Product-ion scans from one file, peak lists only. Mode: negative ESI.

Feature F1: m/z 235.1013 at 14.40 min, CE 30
|Peak m/z|Relative intensity|
|---|---|
|56.9800|27|
|59.0135|96|
|62.9909|999|
|63.9621|60|
|71.0498|53|
|73.0292|35|
|74.9908|154|
|76.9699|60|
|77.9778|35|
|79.9571|93|
|83.0498|39|
|91.0219|30|
|99.0812|83|
|101.9408|307|
|102.9484|60|
|104.9286|36|
|121.0293|57|
|123.0811|39|
|125.0968|45|
|127.1127|247|
|135.0446|25|
|138.9293|260|
|145.9305|67|
|146.9383|74|
|153.0916|45|
|156.8946|34|
|162.8931|48|
|166.9241|115|
|167.0710|49|
|171.1026|349|
|188.0247|37|
|190.0270|102|
|191.0709|60|
|205.0506|111|
|216.9223|553|
|235.0977|179|

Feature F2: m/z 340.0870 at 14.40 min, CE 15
|Peak m/z|Relative intensity|
|---|---|
|124.0072|14|
|162.0227|5|
|190.9280|6|
|193.0354|16|
|211.0358|6|
|340.0863|999|

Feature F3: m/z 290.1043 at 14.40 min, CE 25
|Peak m/z|Relative intensity|
|---|---|
|80.9649|20|
|121.0294|999|
|168.1030|24|
|189.0532|32|
|210.0853|39|
|233.0435|24|
|290.1027|46|

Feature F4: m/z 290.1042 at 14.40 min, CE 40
|Peak m/z|Relative intensity|
|---|---|
|79.9572|71|
|80.9651|29|
|121.0294|999|
|189.0532|51|
|210.0853|70|

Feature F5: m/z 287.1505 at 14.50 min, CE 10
|Peak m/z|Relative intensity|
|---|---|
|218.9822|7|
|269.1395|6|
|287.1501|999|

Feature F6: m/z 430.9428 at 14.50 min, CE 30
|Peak m/z|Relative intensity|
|---|---|
|93.0335|45|
|113.0234|57|
|162.8380|25|
|172.9905|999|
|173.9941|47|
|228.9483|30|
|256.9432|185|
|271.0282|520|
|272.0317|59|
|304.9796|108|
|350.9853|267|
|351.9887|33|

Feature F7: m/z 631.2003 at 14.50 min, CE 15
|Peak m/z|Relative intensity|
|---|---|
|112.9852|21|
|113.0241|23|
|175.0246|31|
|319.1921|54|
|387.1798|45|
|455.1668|36|
|495.2239|423|
|563.2114|999|
|631.1989|112|

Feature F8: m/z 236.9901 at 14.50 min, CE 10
|Peak m/z|Relative intensity|
|---|---|
|79.9572|54|
|157.0327|8|
|168.9200|5|
|182.0585|6|
|190.0633|10|
|193.0870|21|
|205.0869|44|
|207.0663|8|
|207.1025|9|
|222.0898|120|
|236.9898|999|

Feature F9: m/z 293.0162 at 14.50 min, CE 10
|Peak m/z|Relative intensity|
|---|---|
|201.9937|8|
|229.0174|86|
|230.0208|6|
|232.9387|7|
|247.1551|7|
|257.1029|47|
|276.0876|8|
|277.9924|6|
|293.0158|999|

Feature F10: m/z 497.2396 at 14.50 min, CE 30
|Peak m/z|Relative intensity|
|---|---|
|71.0124|12|
|75.0076|45|
|85.0283|45|
|93.0332|14|
|99.0073|11|
|113.0233|103|
|172.9904|382|
|173.9937|19|
|174.9856|13|
|175.0233|24|
|220.9034|8|
|244.9201|24|
|288.0500|10|
|305.0331|77|
|306.0364|81|
|307.0301|21|
|313.0301|21|
|322.9514|14|
|335.0368|76|
|336.0399|20|
|337.0414|28|
|337.9540|23|
|338.0359|17|
|417.0940|13|
|437.2180|10|
|497.2387|999|

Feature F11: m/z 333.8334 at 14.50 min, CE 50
|Peak m/z|Relative intensity|
|---|---|
|79.9565|27|
|93.0337|420|
|160.8413|999|
|161.8417|20|
|172.9907|52|

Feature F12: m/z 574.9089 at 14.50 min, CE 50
|Peak m/z|Relative intensity|
|---|---|
|79.9560|36|
|93.0332|324|
|172.9901|641|
|173.9937|32|
|240.9948|62|
|320.9519|33|
|335.0367|999|
|336.0399|160|

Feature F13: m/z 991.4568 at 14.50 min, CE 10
|Peak m/z|Relative intensity|
|---|---|
|495.2241|999|

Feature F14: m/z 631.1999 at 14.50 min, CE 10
|Peak m/z|Relative intensity|
|---|---|
|455.1657|60|
|495.2235|412|
|563.2111|991|
|631.1988|999|

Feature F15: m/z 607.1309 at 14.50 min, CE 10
|Peak m/z|Relative intensity|
|---|---|
|113.0226|7|
|178.2482|26|
|431.0967|56|
|607.1300|999|

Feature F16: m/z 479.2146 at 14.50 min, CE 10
|Peak m/z|Relative intensity|
|---|---|
|113.0239|10|
|175.0247|18|
|230.0242|5|
|271.1911|10|
|303.0315|9|
|342.8550|8|
|479.2136|999|

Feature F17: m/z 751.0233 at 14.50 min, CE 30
|Peak m/z|Relative intensity|
|---|---|
|172.9898|999|
|173.9933|36|
|174.9854|23|
|368.9708|274|
|369.9752|28|

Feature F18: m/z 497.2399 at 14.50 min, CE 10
|Peak m/z|Relative intensity|
|---|---|
|172.9906|6|
|497.2389|999|

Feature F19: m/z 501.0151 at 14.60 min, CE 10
|Peak m/z|Relative intensity|
|---|---|
|172.9907|104|
|305.0333|230|
|306.0365|20|
|327.0153|31|
|406.9721|6|
|432.9067|13|
|432.9399|10|
|501.0141|999|

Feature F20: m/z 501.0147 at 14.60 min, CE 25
|Peak m/z|Relative intensity|
|---|---|
|172.9903|244|
|305.0329|999|
|306.0362|93|
|309.0043|45|
|327.0156|43|

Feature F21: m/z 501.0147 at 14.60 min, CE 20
|Peak m/z|Relative intensity|
|---|---|
|172.9903|259|
|305.0329|999|
|306.0362|93|
|309.0043|26|
|327.0151|84|
|501.0138|88|

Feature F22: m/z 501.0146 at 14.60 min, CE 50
|Peak m/z|Relative intensity|
|---|---|
|79.9561|255|
|80.9638|21|
|93.0333|253|
|96.9588|40|
|101.0232|999|
|102.0264|30|
|123.0439|601|
|124.0472|31|
|163.0753|486|
|164.0785|40|
|172.9903|523|
|173.9936|26|
|207.0653|227|
|225.0759|682|
|226.0791|62|
|305.0329|361|
|306.0361|36|
|309.0044|36|

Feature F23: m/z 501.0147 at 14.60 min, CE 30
|Peak m/z|Relative intensity|
|---|---|
|172.9903|248|
|225.0759|82|
|305.0329|999|
|306.0361|93|
|309.0043|60|

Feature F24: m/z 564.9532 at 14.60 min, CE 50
|Peak m/z|Relative intensity|
|---|---|
|79.9560|46|
|93.0332|246|
|172.9901|999|
|173.9938|44|

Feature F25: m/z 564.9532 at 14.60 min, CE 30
|Peak m/z|Relative intensity|
|---|---|
|172.9902|999|
|173.9939|43|
|368.9711|64|

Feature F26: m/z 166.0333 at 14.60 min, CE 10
|Peak m/z|Relative intensity|
|---|---|
|124.0403|7|
|138.9292|6|
|151.0401|7|
|166.0332|999|

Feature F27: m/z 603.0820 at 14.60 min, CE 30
|Peak m/z|Relative intensity|
|---|---|
|93.0332|61|
|172.9901|999|
|173.9938|48|

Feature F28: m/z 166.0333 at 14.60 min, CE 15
|Peak m/z|Relative intensity|
|---|---|
|124.0403|15|
|132.0454|21|
|138.0314|6|
|138.9293|10|
|151.0400|12|
|166.0332|999|

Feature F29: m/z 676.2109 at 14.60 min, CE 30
|Peak m/z|Relative intensity|
|---|---|
|93.0331|48|
|172.9900|999|
|173.9937|37|

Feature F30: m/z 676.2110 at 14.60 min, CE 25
|Peak m/z|Relative intensity|
|---|---|
|93.0331|26|
|172.9900|999|
|173.9937|38|

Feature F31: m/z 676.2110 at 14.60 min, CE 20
|Peak m/z|Relative intensity|
|---|---|
|172.9900|999|
|173.9936|40|

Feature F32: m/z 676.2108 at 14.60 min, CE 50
|Peak m/z|Relative intensity|
|---|---|
|79.9558|88|
|93.0330|567|
|94.0364|23|
|172.9899|999|
|173.9936|40|

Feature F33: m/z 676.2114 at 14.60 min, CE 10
|Peak m/z|Relative intensity|
|---|---|
|172.9905|999|
|173.9941|38|
|676.2101|78|

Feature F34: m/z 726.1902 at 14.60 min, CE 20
|Peak m/z|Relative intensity|
|---|---|
|172.9899|999|
|173.9936|35|

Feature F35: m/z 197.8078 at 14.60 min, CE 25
|Peak m/z|Relative intensity|
|---|---|
|160.8417|371|
|161.8422|23|
|162.8387|999|
|197.8077|492|

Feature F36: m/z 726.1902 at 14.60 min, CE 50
|Peak m/z|Relative intensity|
|---|---|
|79.9556|90|
|93.0329|571|
|94.0361|24|
|172.9898|999|
|173.9933|37|

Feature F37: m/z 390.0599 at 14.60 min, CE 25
|Peak m/z|Relative intensity|
|---|---|
|113.0243|26|
|303.1274|29|
|342.0921|949|
|343.0954|21|
|355.0160|20|
|390.0591|999|

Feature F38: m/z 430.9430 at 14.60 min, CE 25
|Peak m/z|Relative intensity|
|---|---|
|113.0234|72|
|162.8381|41|
|164.8352|22|
|172.9905|999|
|173.9941|44|
|175.0238|20|
|231.9916|23|
|256.9432|151|
|271.0282|308|
|272.0317|34|
|304.9796|107|
|350.9852|737|
|351.9884|95|
|384.9365|47|
|430.9425|21|

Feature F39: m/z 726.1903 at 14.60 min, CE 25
|Peak m/z|Relative intensity|
|---|---|
|93.0329|28|
|172.9899|999|
|173.9935|36|

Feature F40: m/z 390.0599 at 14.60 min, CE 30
|Peak m/z|Relative intensity|
|---|---|
|342.0921|999|
|343.0951|23|
|390.0592|301|

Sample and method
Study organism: Homo sapiens
Study: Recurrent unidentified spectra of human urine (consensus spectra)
